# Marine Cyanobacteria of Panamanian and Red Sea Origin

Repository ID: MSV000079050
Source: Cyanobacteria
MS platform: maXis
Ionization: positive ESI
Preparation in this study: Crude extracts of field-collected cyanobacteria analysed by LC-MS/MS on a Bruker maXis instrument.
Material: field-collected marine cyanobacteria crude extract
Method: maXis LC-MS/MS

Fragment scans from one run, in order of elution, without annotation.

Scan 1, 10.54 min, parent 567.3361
{420.238, 5.7} {421.241, 15.0} {422.242, 10.7} {434.241, 9.5} {435.251, 26.8} {436.260, 7.6}
{507.274, 10.2} {522.299, 20.9} {523.302, 7.2} {535.306, 29.9} {536.310, 10.8} {539.294, 7.2}
{565.246, 18.8} {567.332, 100.0}

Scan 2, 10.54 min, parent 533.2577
{433.245, 4.0} {447.212, 5.4} {460.228, 9.2} {461.262, 12.4} {462.275, 6.2} {473.242, 4.1}
{474.240, 4.6} {490.227, 5.6} {505.260, 10.7} {507.272, 4.3} {508.287, 4.2} {518.235, 5.3}
{531.315, 5.6} {533.253, 100.0}

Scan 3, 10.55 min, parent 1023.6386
{110.102, 4.2} {120.888, 4.6} {203.154, 6.1} {389.260, 5.9} {493.324, 100.0} {494.328, 38.5}
{495.329, 15.5} {496.339, 4.1} {575.383, 4.9} {584.353, 4.5} {867.359, 4.9} {987.651, 13.1}
{988.651, 11.0} {989.663, 10.0}

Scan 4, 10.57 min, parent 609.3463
{421.239, 13.6} {422.240, 6.2} {436.266, 3.5} {476.258, 3.3} {477.261, 3.6} {493.261, 4.2}
{522.295, 8.2} {523.297, 7.1} {535.312, 4.2} {553.280, 4.9} {581.315, 11.2} {582.315, 5.4}
{607.397, 3.9} {609.345, 100.0}

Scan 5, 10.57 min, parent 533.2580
{144.078, 9.1} {165.094, 9.2} {204.105, 12.2} {231.078, 9.2} {324.160, 9.8} {461.223, 13.2}
{461.277, 14.5} {462.230, 12.9} {463.285, 16.0} {474.244, 9.6} {505.260, 13.3} {506.228, 12.2}
{531.345, 17.1} {533.252, 100.0}

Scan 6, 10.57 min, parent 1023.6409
{123.087, 5.0} {161.132, 4.5} {259.155, 4.1} {400.235, 4.5} {458.220, 4.6} {493.324, 100.0}
{494.328, 34.4} {495.148, 4.2} {495.333, 31.2} {496.346, 7.5} {578.344, 4.1} {743.574, 4.3}
{987.655, 9.8} {988.662, 18.9}

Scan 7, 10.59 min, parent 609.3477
{421.238, 8.7} {422.240, 4.5} {435.256, 1.6} {476.257, 1.6} {493.256, 2.3} {507.271, 3.1}
{522.298, 10.2} {523.297, 2.3} {535.305, 2.0} {553.277, 3.0} {581.310, 10.4} {582.306, 7.2}
{583.313, 3.3} {609.342, 100.0}

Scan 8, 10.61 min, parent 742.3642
{486.245, 9.1} {488.222, 12.5} {501.223, 16.5} {503.246, 14.9} {606.323, 9.2} {622.320, 12.0}
{634.315, 42.4} {635.319, 14.7} {651.313, 24.6} {722.337, 11.2} {724.346, 100.0} {725.350, 58.9}
{726.358, 16.0} {742.359, 45.8}

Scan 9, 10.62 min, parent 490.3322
{105.070, 53.9} {119.086, 15.3} {171.117, 12.1} {186.128, 10.8} {203.154, 79.3} {204.156, 15.3}
{269.202, 42.0} {417.325, 10.2} {431.338, 10.2} {487.325, 47.1} {487.825, 100.0} {488.325, 39.7}
{488.824, 21.9} {490.331, 28.0}

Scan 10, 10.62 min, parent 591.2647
{449.233, 31.3} {476.220, 54.2} {477.227, 25.0} {493.258, 19.9} {494.269, 16.2} {521.252, 22.9}
{522.266, 23.8} {532.233, 21.2} {549.247, 100.0} {550.254, 30.3} {567.291, 16.9} {588.418, 16.8}
{589.394, 20.7} {591.261, 65.4}

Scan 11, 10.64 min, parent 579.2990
{461.232, 13.1} {473.231, 12.0} {475.210, 10.2} {475.245, 9.8} {476.241, 10.1} {487.247, 9.9}
{532.236, 10.1} {533.257, 41.1} {534.257, 10.7} {535.273, 10.3} {551.256, 15.6} {562.289, 12.0}
{577.280, 39.7} {579.294, 100.0}

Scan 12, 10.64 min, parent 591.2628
{434.247, 33.3} {449.232, 70.0} {450.250, 34.4} {475.259, 34.2} {476.221, 39.8} {477.237, 39.2}
{494.266, 25.8} {531.235, 31.4} {539.259, 36.1} {548.246, 35.9} {549.249, 63.6} {550.254, 58.3}
{567.289, 38.6} {591.258, 100.0}

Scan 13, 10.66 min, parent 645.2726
{137.008, 15.3} {472.262, 10.9} {499.211, 12.0} {520.505, 20.0} {537.228, 9.8} {548.256, 9.7}
{557.252, 12.3} {585.245, 15.3} {605.281, 10.6} {613.242, 14.8} {614.233, 10.6} {627.255, 10.2}
{628.247, 9.7} {645.264, 100.0}

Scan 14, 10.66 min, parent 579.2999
{447.220, 17.4} {449.236, 11.1} {460.225, 15.1} {475.254, 9.8} {491.236, 9.6} {492.249, 8.7}
{533.253, 37.7} {534.254, 15.0} {548.241, 12.3} {550.258, 10.0} {562.305, 10.4} {577.281, 71.0}
{577.456, 10.7} {579.293, 100.0}

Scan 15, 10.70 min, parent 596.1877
{494.152, 37.5} {495.158, 19.3} {496.156, 26.7} {549.287, 13.1} {550.171, 20.7} {551.302, 10.8}
{552.178, 9.7} {567.144, 15.7} {568.188, 16.1} {569.195, 11.3} {577.286, 10.1} {578.279, 11.4}
{593.272, 16.0} {596.183, 100.0}

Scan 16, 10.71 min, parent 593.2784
{313.276, 25.4} {466.116, 27.7} {467.131, 30.7} {494.151, 100.0} {495.149, 47.6} {496.159, 37.0}
{508.130, 28.2} {548.234, 29.2} {567.150, 32.0} {567.291, 27.0} {568.193, 54.4} {569.186, 23.2}
{577.285, 23.9} {593.277, 40.8}

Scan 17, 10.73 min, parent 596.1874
{144.082, 12.6} {476.220, 11.6} {481.141, 11.9} {494.152, 46.6} {495.150, 12.2} {496.153, 30.6}
{549.251, 13.0} {550.178, 12.6} {551.298, 14.7} {567.150, 14.0} {568.186, 18.1} {570.190, 13.5}
{593.251, 10.3} {596.181, 100.0}

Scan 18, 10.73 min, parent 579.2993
{185.062, 8.4} {307.152, 8.9} {434.773, 8.0} {460.223, 8.8} {461.233, 21.2} {473.234, 9.2}
{535.249, 8.4} {561.283, 22.0} {562.287, 9.3} {576.407, 10.1} {577.287, 8.5} {577.364, 11.8}
{577.511, 8.0} {579.294, 100.0}

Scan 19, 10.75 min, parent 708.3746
{105.073, 12.8} {365.178, 10.3} {373.275, 10.2} {475.246, 12.1} {479.235, 11.6} {600.332, 56.3}
{601.337, 29.2} {602.337, 12.1} {617.321, 22.0} {653.331, 14.7} {690.363, 100.0} {691.366, 23.9}
{693.382, 13.0} {708.377, 65.2}

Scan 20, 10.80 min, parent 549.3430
{133.063, 7.2} {151.078, 8.0} {161.058, 7.2} {179.070, 15.5} {189.057, 7.0} {207.066, 20.1}
{225.074, 16.9} {251.091, 7.0} {377.195, 6.0} {478.370, 5.5} {489.318, 10.0} {534.527, 5.7}
{546.386, 6.5} {549.338, 100.0}

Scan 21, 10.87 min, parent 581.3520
{361.239, 6.3} {421.238, 14.5} {434.247, 13.5} {435.252, 31.3} {436.255, 8.2} {448.254, 5.5}
{507.273, 8.9} {522.297, 9.9} {523.301, 13.2} {535.308, 22.6} {536.313, 10.2} {553.312, 6.9}
{579.292, 6.0} {581.347, 100.0}

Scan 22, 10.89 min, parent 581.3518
{325.250, 6.2} {421.236, 17.1} {422.236, 8.5} {434.246, 7.0} {435.252, 13.4} {436.261, 8.4}
{491.354, 6.2} {521.321, 7.5} {522.298, 7.8} {535.308, 16.5} {536.305, 16.8} {579.303, 6.2}
{579.386, 6.9} {581.348, 100.0}

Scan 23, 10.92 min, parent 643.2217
{390.248, 24.7} {455.118, 12.5} {481.145, 47.7} {482.148, 19.5} {483.144, 23.5} {494.152, 44.5}
{495.150, 25.0} {496.154, 29.6} {497.159, 13.6} {539.147, 22.8} {555.175, 15.4} {557.187, 12.0}
{641.220, 100.0} {643.217, 86.2}

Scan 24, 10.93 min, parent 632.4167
{280.150, 30.7} {293.177, 29.7} {459.217, 37.2} {473.224, 35.1} {545.256, 55.4} {549.285, 27.0}
{559.269, 91.9} {561.278, 28.7} {575.266, 33.8} {587.253, 37.5} {619.300, 50.0} {628.298, 27.0}
{629.481, 28.4} {632.417, 100.0}

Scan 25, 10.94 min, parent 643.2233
{372.235, 15.1} {481.141, 34.1} {483.140, 27.0} {494.153, 48.8} {495.148, 16.8} {496.150, 30.7}
{497.148, 18.8} {622.312, 18.2} {639.305, 30.2} {640.310, 21.7} {641.219, 100.0} {641.317, 15.1}
{641.410, 17.5} {643.215, 67.0}

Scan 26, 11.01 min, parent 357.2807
{105.068, 11.5} {133.098, 14.1} {145.102, 17.9} {159.115, 16.3} {161.095, 11.7} {163.149, 12.4}
{173.134, 12.5} {175.145, 27.9} {237.160, 12.7} {255.187, 9.8} {269.228, 13.4} {283.198, 11.8}
{283.251, 10.1} {357.279, 100.0}

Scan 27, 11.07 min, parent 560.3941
{105.069, 28.5} {151.073, 22.6} {179.072, 73.2} {180.082, 35.7} {197.082, 22.4} {217.196, 14.6}
{391.206, 17.0} {403.856, 15.2} {439.175, 15.4} {448.266, 16.7} {557.433, 30.9} {558.363, 24.4}
{558.449, 28.0} {560.391, 100.0}

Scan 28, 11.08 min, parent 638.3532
{461.235, 5.5} {462.245, 7.3} {475.245, 9.6} {517.258, 5.4} {518.260, 4.2} {545.261, 4.3}
{559.270, 20.3} {560.269, 11.5} {561.287, 4.4} {610.357, 10.0} {611.354, 5.3} {619.287, 10.1}
{636.321, 4.4} {638.347, 100.0}

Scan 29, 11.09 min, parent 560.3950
{105.067, 10.7} {151.074, 15.1} {161.059, 11.3} {179.070, 23.5} {181.124, 12.2} {197.081, 30.0}
{239.085, 9.3} {391.222, 11.8} {451.228, 15.7} {557.139, 10.1} {557.440, 15.0} {558.372, 23.4}
{558.434, 8.7} {560.390, 100.0}

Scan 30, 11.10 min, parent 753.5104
{203.153, 67.1} {269.200, 11.2} {284.289, 9.4} {390.249, 10.8} {418.337, 8.7} {510.484, 17.0}
{511.271, 9.9} {528.496, 11.6} {559.269, 9.0} {619.290, 12.5} {620.292, 9.3} {710.331, 9.4}
{750.564, 10.3} {753.505, 100.0}

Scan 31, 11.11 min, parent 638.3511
{144.083, 12.7} {256.130, 9.7} {390.246, 13.4} {435.258, 9.9} {447.218, 10.2} {461.223, 16.6}
{473.231, 14.7} {475.248, 10.3} {531.227, 15.3} {559.269, 25.9} {560.270, 11.1} {619.289, 20.1}
{620.286, 13.8} {638.349, 100.0}

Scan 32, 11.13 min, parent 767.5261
{105.070, 9.3} {119.086, 12.6} {133.100, 6.0} {145.100, 6.9} {161.131, 6.4} {184.075, 5.9}
{186.136, 5.6} {203.154, 62.9} {204.159, 7.3} {259.154, 7.3} {260.160, 6.2} {269.202, 12.1}
{764.602, 6.1} {767.520, 100.0}

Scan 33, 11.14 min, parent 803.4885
{121.098, 7.2} {184.072, 10.9} {198.136, 8.8} {220.074, 7.4} {242.168, 11.0} {335.253, 8.5}
{362.193, 7.3} {414.244, 9.3} {446.214, 21.9} {477.319, 10.9} {480.403, 7.3} {494.329, 10.0}
{791.398, 7.7} {803.481, 100.0}

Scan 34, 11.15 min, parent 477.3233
{105.071, 4.3} {153.053, 6.2} {169.169, 5.4} {171.064, 2.2} {186.124, 1.8} {203.064, 1.4}
{203.154, 3.7} {253.066, 2.6} {269.205, 2.6} {329.296, 1.7} {365.190, 1.7} {366.418, 1.6}
{475.337, 1.6} {477.320, 100.0}

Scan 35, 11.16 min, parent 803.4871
{105.071, 9.4} {184.077, 12.8} {242.169, 8.3} {249.171, 7.9} {308.212, 14.8} {349.157, 8.8}
{381.268, 8.5} {382.212, 8.6} {446.213, 8.9} {477.313, 7.9} {735.376, 7.6} {800.498, 8.3}
{801.494, 16.2} {803.482, 100.0}

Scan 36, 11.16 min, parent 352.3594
{142.121, 3.5} {156.140, 6.9} {157.108, 4.1} {170.154, 2.9} {212.201, 7.4} {224.102, 3.9}
{313.290, 3.9} {314.730, 4.4} {317.708, 4.7} {331.298, 11.4} {349.303, 3.4} {352.357, 100.0}

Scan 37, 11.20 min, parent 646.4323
{216.136, 11.2} {223.096, 22.8} {228.137, 16.7} {234.149, 17.2} {235.131, 12.0} {256.133, 12.0}
{360.178, 11.6} {362.163, 13.8} {391.245, 21.6} {474.276, 16.5} {587.411, 11.9} {612.767, 13.1}
{644.414, 38.7} {646.429, 100.0}

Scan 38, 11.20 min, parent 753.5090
{203.155, 47.4} {266.279, 18.2} {284.295, 16.7} {417.325, 15.0} {477.465, 9.6} {510.489, 27.8}
{512.490, 11.3} {528.501, 23.7} {529.501, 12.0} {595.275, 9.7} {731.503, 11.7} {750.483, 21.9}
{751.514, 10.3} {753.505, 100.0}

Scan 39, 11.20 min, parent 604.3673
{156.948, 6.3} {261.115, 7.8} {261.160, 6.6} {344.851, 6.9} {475.248, 14.4} {478.827, 6.9}
{517.266, 8.5} {518.276, 8.5} {565.288, 10.1} {576.365, 17.6} {585.467, 7.4} {601.424, 6.4}
{601.458, 12.3} {604.363, 100.0}

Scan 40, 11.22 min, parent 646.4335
{163.112, 9.7} {216.136, 9.6} {234.149, 14.3} {252.157, 8.9} {262.146, 14.7} {280.152, 10.4}
{390.247, 14.1} {474.278, 9.4} {526.382, 11.2} {559.262, 16.4} {584.393, 8.9} {586.408, 18.6}
{644.411, 17.5} {646.431, 100.0}

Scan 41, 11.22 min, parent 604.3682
{149.096, 6.6} {302.150, 6.6} {433.200, 10.1} {434.251, 7.1} {447.205, 6.8} {461.232, 8.3}
{462.231, 9.4} {474.236, 6.6} {576.377, 9.5} {577.364, 7.5} {584.449, 7.7} {602.419, 8.4}
{602.543, 8.7} {604.362, 100.0}

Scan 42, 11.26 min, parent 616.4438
{93.067, 8.1} {97.011, 12.9} {121.100, 15.2} {144.077, 9.9} {372.236, 22.0} {390.247, 100.0}
{391.246, 25.7} {392.250, 11.2} {487.253, 9.8} {559.265, 25.7} {591.256, 15.2} {592.263, 9.8}
{602.576, 8.3} {613.461, 10.0}

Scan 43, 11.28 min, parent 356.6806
{105.070, 72.3} {122.096, 84.7} {236.112, 13.5} {243.121, 56.0} {245.117, 26.6} {250.114, 10.3}
{257.124, 20.4} {258.125, 26.2} {259.129, 14.2} {266.121, 100.0} {267.122, 10.1} {273.129, 18.5}
{296.134, 22.4} {356.677, 32.9}

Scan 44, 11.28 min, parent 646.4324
{459.217, 5.2} {473.233, 7.7} {485.230, 5.1} {486.204, 7.3} {503.242, 6.0} {531.238, 5.1}
{549.283, 13.5} {559.271, 100.0} {561.286, 5.6} {578.284, 5.2} {579.297, 6.5} {587.266, 31.5}
{633.306, 36.4} {646.427, 21.8}

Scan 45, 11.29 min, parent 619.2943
{262.253, 9.6} {358.215, 4.8} {372.235, 7.9} {390.245, 27.4} {391.251, 10.7} {473.239, 7.6}
{487.248, 13.4} {488.250, 8.2} {559.270, 15.6} {591.256, 14.2} {592.271, 6.5} {602.589, 6.3}
{617.474, 6.3} {619.290, 100.0}

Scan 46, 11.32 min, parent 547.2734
{311.285, 4.9} {461.204, 4.5} {473.196, 8.5} {474.192, 8.3} {476.226, 8.1} {488.217, 5.8}
{504.249, 7.7} {515.241, 8.3} {516.250, 7.4} {518.260, 4.9} {519.278, 5.1} {525.297, 5.2}
{530.395, 6.8} {547.268, 100.0}

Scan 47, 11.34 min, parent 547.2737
{473.194, 9.4} {474.193, 9.2} {475.207, 5.7} {476.226, 15.4} {487.251, 9.4} {488.220, 5.6}
{489.224, 9.1} {504.248, 7.1} {505.258, 9.3} {516.253, 10.9} {519.272, 8.2} {532.247, 5.3}
{533.249, 6.1} {547.269, 100.0}

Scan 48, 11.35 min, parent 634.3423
{203.163, 10.4} {225.161, 10.8} {475.253, 9.9} {503.244, 38.5} {504.245, 12.5} {546.368, 15.1}
{562.356, 14.6} {577.462, 20.0} {588.326, 12.8} {590.348, 14.8} {606.344, 10.0} {607.348, 11.6}
{631.456, 15.7} {634.339, 100.0}

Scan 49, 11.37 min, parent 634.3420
{358.222, 10.9} {475.248, 11.9} {503.246, 35.1} {504.243, 27.1} {546.358, 11.5} {547.353, 9.0}
{562.352, 10.6} {577.461, 11.2} {588.336, 10.5} {590.349, 11.8} {591.363, 10.4} {606.346, 11.8}
{632.458, 12.6} {634.338, 100.0}

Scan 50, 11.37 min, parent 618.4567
{105.070, 6.8} {372.234, 11.6} {390.245, 15.3} {460.226, 8.9} {461.233, 16.6} {473.226, 6.9}
{533.261, 10.2} {561.286, 100.0} {562.292, 30.5} {589.271, 10.8} {593.275, 23.8} {594.278, 6.8}
{602.588, 8.4} {618.455, 10.9}

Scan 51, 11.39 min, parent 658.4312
{105.075, 9.0} {218.158, 9.6} {228.139, 11.2} {246.147, 21.1} {274.142, 9.7} {275.142, 12.4}
{292.158, 14.7} {293.160, 16.6} {360.248, 11.7} {374.155, 9.1} {655.517, 12.9} {656.500, 10.0}
{656.537, 16.4} {658.428, 100.0}

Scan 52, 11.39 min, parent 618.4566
{140.053, 13.4} {262.253, 25.6} {358.229, 19.6} {372.234, 30.7} {390.245, 30.7} {391.254, 19.3}
{433.246, 14.2} {460.230, 40.2} {461.236, 17.2} {473.240, 13.4} {534.262, 14.2} {561.285, 100.0}
{562.290, 46.1} {618.454, 42.2}

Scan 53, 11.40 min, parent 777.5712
{189.020, 3.7} {279.160, 7.2} {301.143, 11.8} {391.281, 86.8} {392.284, 14.0} {413.267, 100.0}
{414.269, 20.8} {777.569, 10.1}

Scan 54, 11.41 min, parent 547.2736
{435.256, 20.0} {447.215, 23.1} {461.227, 17.9} {473.193, 17.2} {473.226, 14.3} {475.207, 13.8}
{476.221, 13.7} {476.251, 13.9} {487.245, 18.5} {504.253, 16.2} {516.253, 19.8} {519.267, 13.4}
{521.285, 36.5} {547.269, 100.0}

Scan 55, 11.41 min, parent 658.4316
{201.128, 8.7} {228.139, 7.3} {246.150, 17.0} {252.137, 5.7} {268.132, 8.3} {274.143, 9.4}
{292.155, 16.1} {293.158, 8.3} {486.280, 12.5} {538.385, 7.3} {546.303, 9.8} {598.403, 9.8}
{655.500, 8.6} {658.428, 100.0}

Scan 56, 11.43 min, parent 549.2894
{105.071, 5.7} {227.149, 3.9} {248.129, 5.5} {266.135, 6.0} {363.682, 7.2} {364.190, 8.1}
{435.252, 9.5} {436.257, 3.6} {447.218, 10.8} {448.223, 3.9} {521.290, 14.1} {522.296, 3.8}
{547.270, 17.1} {549.287, 100.0}

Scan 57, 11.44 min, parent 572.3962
{202.123, 8.1} {230.117, 5.3} {248.128, 9.5} {266.140, 7.5} {288.124, 4.4} {400.246, 14.3}
{401.243, 4.8} {460.269, 8.8} {461.266, 5.0} {477.367, 4.7} {512.370, 6.8} {569.429, 8.8}
{570.438, 6.8} {572.393, 100.0}

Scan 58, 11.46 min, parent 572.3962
{147.115, 4.0} {202.122, 13.0} {248.129, 14.6} {249.127, 4.1} {266.140, 5.5} {288.120, 4.6}
{348.143, 9.0} {400.248, 7.1} {460.265, 9.6} {477.369, 4.8} {512.372, 5.7} {569.427, 6.6}
{570.435, 6.0} {572.391, 100.0}

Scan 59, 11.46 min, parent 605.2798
{105.069, 50.6} {217.124, 93.5} {322.163, 39.3} {335.231, 41.1} {336.181, 42.8} {391.284, 53.0}
{433.239, 67.9} {488.229, 41.7} {493.254, 40.5} {506.267, 48.8} {520.279, 86.3} {531.241, 70.2}
{579.301, 100.0} {603.408, 80.4}

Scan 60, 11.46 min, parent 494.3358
{94.077, 7.6} {105.071, 41.0} {119.084, 17.7} {159.116, 9.7} {161.133, 9.5} {203.154, 62.3}
{204.153, 12.3} {269.201, 15.4} {301.175, 10.5} {392.300, 8.8} {434.346, 7.2} {491.332, 8.4}
{492.347, 12.9} {494.335, 100.0}

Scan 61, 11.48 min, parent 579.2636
{420.228, 12.9} {421.239, 7.3} {447.260, 4.5} {475.250, 4.0} {477.192, 6.0} {503.243, 31.9}
{504.247, 20.3} {505.237, 8.6} {507.274, 7.2} {535.269, 19.0} {536.274, 11.8} {551.262, 6.8}
{577.364, 4.3} {579.260, 100.0}

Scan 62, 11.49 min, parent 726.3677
{485.232, 7.8} {487.209, 3.7} {494.339, 3.9} {515.242, 10.3} {516.247, 5.4} {531.238, 40.7}
{532.241, 14.3} {533.241, 6.0} {541.228, 3.8} {559.233, 29.6} {560.238, 14.2} {605.275, 100.0}
{606.277, 40.9} {607.280, 11.0}

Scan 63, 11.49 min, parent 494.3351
{105.068, 13.3} {119.084, 11.3} {135.117, 6.8} {140.831, 4.2} {186.129, 11.0} {203.155, 53.3}
{204.158, 6.0} {269.203, 14.1} {301.176, 6.4} {363.275, 5.6} {431.326, 8.8} {448.329, 5.6}
{491.333, 5.8} {494.332, 100.0}

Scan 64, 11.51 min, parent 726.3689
{343.197, 8.5} {388.245, 8.5} {494.836, 9.7} {515.243, 12.2} {531.238, 33.6} {532.242, 14.0}
{541.231, 8.4} {559.232, 33.5} {560.240, 9.9} {605.273, 100.0} {606.278, 31.6} {607.278, 9.6}
{723.477, 8.1} {724.390, 8.3}

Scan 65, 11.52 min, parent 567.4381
{175.112, 20.1} {202.122, 23.4} {220.136, 14.7} {221.128, 14.0} {223.148, 12.2} {230.115, 17.8}
{248.128, 45.3} {249.128, 17.7} {266.137, 100.0} {267.142, 15.6} {378.265, 14.9} {400.250, 17.0}
{476.359, 20.6} {565.310, 14.7}

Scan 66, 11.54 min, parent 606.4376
{105.071, 8.8} {146.116, 11.0} {149.100, 13.4} {161.099, 9.3} {165.099, 9.4} {276.160, 27.0}
{322.165, 16.6} {434.279, 13.7} {494.301, 9.7} {603.431, 9.1} {604.411, 10.3} {604.495, 12.8}
{604.534, 9.8} {606.436, 100.0}

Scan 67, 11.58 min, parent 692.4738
{153.063, 10.9} {284.155, 12.8} {372.237, 31.5} {390.245, 100.0} {391.247, 47.1} {447.223, 12.2}
{507.278, 11.2} {535.273, 25.8} {689.364, 58.2} {689.500, 14.3} {689.509, 19.1} {690.371, 45.6}
{690.500, 23.0} {692.471, 40.6}

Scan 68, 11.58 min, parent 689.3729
{146.112, 6.7} {358.222, 11.3} {372.234, 21.3} {390.249, 100.0} {391.248, 24.7} {520.320, 9.3}
{535.271, 18.3} {536.273, 13.0} {537.268, 7.7} {686.523, 8.0} {687.285, 6.8} {687.461, 12.4}
{687.554, 7.9} {689.367, 66.6}

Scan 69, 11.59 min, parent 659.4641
{223.147, 10.9} {245.160, 11.3} {269.149, 14.1} {334.128, 19.7} {381.276, 10.6} {405.193, 11.3}
{547.331, 11.5} {643.588, 11.1} {656.350, 14.4} {656.514, 13.6} {657.302, 52.5} {657.355, 16.4}
{657.395, 14.4} {659.462, 100.0}

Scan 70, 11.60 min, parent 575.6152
{109.101, 47.8} {111.117, 60.5} {123.115, 40.6} {165.165, 49.8} {179.178, 31.0} {263.277, 32.6}
{463.211, 51.3} {479.245, 32.6} {503.245, 41.3} {535.300, 37.7} {557.603, 100.0} {558.602, 73.4}
{573.423, 72.1} {575.610, 85.3}

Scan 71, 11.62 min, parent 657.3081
{109.100, 9.5} {223.144, 13.2} {269.153, 14.5} {274.141, 7.4} {333.144, 14.9} {334.127, 16.9}
{353.205, 8.7} {381.274, 13.2} {417.269, 7.6} {465.332, 8.1} {547.339, 8.0} {585.289, 8.1}
{599.441, 9.5} {657.304, 100.0}

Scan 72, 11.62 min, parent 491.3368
{105.069, 14.8} {119.084, 9.8} {133.101, 9.4} {186.128, 12.2} {203.156, 56.8} {215.156, 14.8}
{270.203, 8.0} {311.290, 8.1} {343.272, 10.3} {379.216, 12.5} {471.272, 8.1} {488.826, 8.6}
{489.361, 9.1} {491.333, 100.0}

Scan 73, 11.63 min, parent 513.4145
{103.058, 7.5} {107.089, 8.1} {145.096, 6.2} {161.128, 5.6} {234.114, 8.4} {260.090, 6.2}
{336.369, 7.7} {442.435, 5.9} {510.314, 6.3} {510.394, 9.2} {511.311, 7.2} {511.359, 40.8}
{513.410, 100.0}

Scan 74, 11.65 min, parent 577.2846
{421.236, 12.2} {433.234, 5.6} {476.218, 9.4} {477.225, 6.0} {503.243, 51.4} {504.245, 19.3}
{505.257, 5.2} {549.285, 44.6} {550.288, 30.2} {557.596, 9.6} {558.600, 10.1} {575.417, 5.8}
{575.607, 7.6} {577.280, 100.0}

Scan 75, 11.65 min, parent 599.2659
{123.115, 3.7} {145.107, 3.9} {171.116, 3.9} {181.092, 3.7} {189.126, 5.2} {201.106, 4.6}
{344.105, 4.7} {373.268, 4.6} {483.184, 11.2} {506.352, 5.6} {597.307, 12.7} {597.393, 4.7}
{597.422, 3.8} {599.260, 100.0}

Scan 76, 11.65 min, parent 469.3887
{105.068, 3.8} {255.187, 7.0} {467.237, 4.1} {467.370, 4.3} {469.384, 100.0}

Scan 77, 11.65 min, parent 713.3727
{127.158, 7.5} {325.271, 8.0} {353.291, 7.3} {412.337, 11.3} {507.325, 9.5} {524.511, 8.2}
{535.271, 36.5} {536.270, 20.1} {542.510, 19.7} {610.303, 7.2} {685.380, 9.5} {700.531, 8.5}
{710.603, 11.2} {713.367, 100.0}

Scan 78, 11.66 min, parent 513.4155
{133.097, 4.5} {214.202, 5.2} {234.096, 6.0} {390.236, 5.0} {403.217, 5.6} {459.446, 3.3}
{497.368, 5.4} {510.251, 4.7} {510.318, 7.3} {511.255, 6.5} {511.359, 35.1} {511.430, 11.6}
{513.410, 100.0}

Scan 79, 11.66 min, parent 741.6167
{121.100, 14.5} {229.142, 7.8} {265.258, 9.9} {311.256, 9.1} {336.336, 11.0} {380.314, 38.4}
{381.317, 11.9} {535.267, 28.1} {536.271, 19.1} {564.498, 20.3} {739.462, 10.3} {739.571, 8.7}
{739.611, 8.1} {741.613, 100.0}

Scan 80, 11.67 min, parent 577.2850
{406.213, 6.4} {420.227, 10.1} {421.238, 20.2} {447.232, 6.1} {461.204, 5.0} {476.221, 9.5}
{488.219, 5.8} {503.245, 46.1} {504.250, 23.5} {505.251, 6.7} {521.255, 5.6} {549.284, 72.9}
{550.289, 26.7} {577.280, 100.0}

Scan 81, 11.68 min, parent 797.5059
{203.155, 24.2} {309.131, 11.9} {495.284, 14.5} {517.280, 36.7} {518.275, 12.3} {567.317, 15.0}
{651.404, 12.7} {666.434, 13.7} {667.423, 18.4} {694.424, 11.9} {695.428, 19.7} {711.422, 15.4}
{795.505, 100.0} {797.507, 57.8}

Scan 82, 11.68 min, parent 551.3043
{435.217, 15.7} {435.259, 6.9} {436.222, 6.6} {450.241, 16.1} {451.246, 6.1} {477.263, 7.8}
{494.273, 6.8} {495.274, 9.6} {522.297, 8.6} {523.307, 29.5} {524.307, 14.3} {525.303, 5.6}
{534.523, 6.5} {551.302, 100.0}

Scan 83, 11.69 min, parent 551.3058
{407.221, 6.2} {421.205, 5.8} {421.237, 4.6} {435.217, 12.9} {450.241, 11.7} {451.238, 5.5}
{477.261, 7.9} {495.275, 6.4} {507.269, 4.8} {522.300, 8.9} {523.304, 31.9} {524.309, 12.4}
{525.306, 3.5} {551.302, 100.0}

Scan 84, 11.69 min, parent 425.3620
{107.081, 3.2} {149.125, 3.0} {168.108, 4.0} {170.959, 4.0} {197.129, 4.2} {230.217, 4.0}
{303.745, 3.7} {344.006, 3.8} {357.695, 4.2} {401.856, 3.7} {425.360, 100.0}

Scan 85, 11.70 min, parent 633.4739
{155.068, 4.7} {221.148, 4.5} {256.113, 4.8} {358.219, 5.4} {376.223, 4.7} {465.330, 7.6}
{507.323, 5.5} {561.269, 9.7} {577.456, 6.2} {619.614, 6.1} {630.449, 7.3} {631.355, 5.5}
{631.455, 8.9} {633.469, 100.0}

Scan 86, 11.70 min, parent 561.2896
{445.241, 7.7} {475.206, 7.4} {504.251, 8.3} {505.253, 8.7} {516.247, 8.3} {518.223, 7.9}
{521.245, 7.2} {532.250, 6.6} {533.257, 29.3} {534.260, 11.7} {535.575, 6.0} {558.440, 5.4}
{559.384, 14.5} {561.285, 100.0}

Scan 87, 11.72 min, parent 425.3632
{173.132, 3.4} {336.331, 3.6} {393.360, 2.5} {422.331, 3.5} {423.426, 4.1} {425.360, 100.0}

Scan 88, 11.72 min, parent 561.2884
{434.247, 4.5} {474.240, 4.5} {476.214, 7.4} {507.272, 5.6} {517.248, 4.3} {532.247, 6.2}
{533.255, 6.9} {534.264, 11.3} {535.267, 11.2} {535.303, 9.0} {536.260, 4.2} {558.507, 4.8}
{559.378, 15.1} {561.285, 100.0}

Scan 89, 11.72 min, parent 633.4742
{200.100, 6.5} {356.238, 4.9} {372.241, 6.7} {376.225, 4.8} {390.243, 5.4} {393.251, 4.3}
{473.242, 5.2} {561.290, 4.8} {562.287, 7.6} {577.460, 4.3} {630.444, 6.0} {631.432, 8.1}
{631.490, 8.2} {633.469, 100.0}

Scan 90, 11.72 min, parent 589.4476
{117.075, 4.7} {167.084, 4.7} {178.115, 5.3} {193.050, 11.6} {215.083, 4.7} {259.220, 4.4}
{313.271, 5.2} {351.247, 4.3} {391.207, 4.3} {493.428, 4.5} {551.268, 5.8} {587.399, 4.4}
{587.807, 6.2} {589.442, 100.0}

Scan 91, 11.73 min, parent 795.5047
{184.075, 10.6} {329.266, 10.0} {373.115, 9.4} {493.280, 10.3} {517.279, 10.9} {518.272, 13.1}
{519.292, 12.6} {520.293, 11.4} {543.294, 14.0} {667.408, 10.8} {683.383, 9.0} {792.549, 11.2}
{793.500, 11.7} {795.503, 100.0}
